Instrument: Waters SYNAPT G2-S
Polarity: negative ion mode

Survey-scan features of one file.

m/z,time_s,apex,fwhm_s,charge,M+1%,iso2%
776.634,836,2.4e2,23,-,-,-
147.934,836,2.4e2,33,-,-,-
446.762,836,2.2e2,28,-,-,-
502.791,836,2.2e2,20,-,-,-
149.929,836,2.0e2,59,-,-,-
475.800,836,1.9e2,51,-,-,-
275.904,836,1.9e2,23,-,-,-
272.881,840,4.2e2,28,-,-,-
527.816,840,3.1e2,56,-,-,-
241.906,840,3.1e2,48,-,-,-
426.796,840,2.1e2,47,-,-,-
423.814,840,2.0e2,21,-,-,-
245.870,840,1.9e2,41,-,-,-
367.864,840,1.9e2,28,-,-,-
346.802,840,1.9e2,24,-,-,-
543.784,840,1.8e2,36,-,-,-
495.844,840,1.8e2,39,-,-,-
496.739,840,1.4e2,28,-,-,-
491.804,844,2.4e2,43,-,-,-
564.768,844,2.3e2,32,-,-,-
439.821,844,2.0e2,20,-,-,-
477.835,848,1.8e2,32,-,-,-
339.865,852,7.8e2,67,-,-,-
196.918,855,2.4e2,23,-,-,-
331.861,855,2.0e2,15,-,-,-
421.811,855,2.0e2,47,-,-,-
447.841,860,1.8e2,44,-,-,-
319.878,860,1.7e2,31,-,-,-
161.895,860,1.6e2,28,-,-,-
121.029,860,1.3e2,39,-,-,-
452.923,863,3.5e2,39,-,-,-
134.061,863,3.1e2,28,-,-,-
318.880,863,2.8e2,62,-,-,-
574.762,863,1.9e2,31,-,-,-
445.842,863,1.8e2,39,-,-,-
238.930,863,1.5e2,28,-,-,-
435.852,863,1.2e2,31,-,-,-
408.847,872,1.8e2,16,-,-,-
187.882,872,1.4e2,23,-,-,-
381.831,876,3.7e2,36,-,-,-
231.932,876,1.4e2,28,-,-,-
371.836,880,1.6e2,43,-,-,-
196.911,883,2.1e2,32,-,-,-
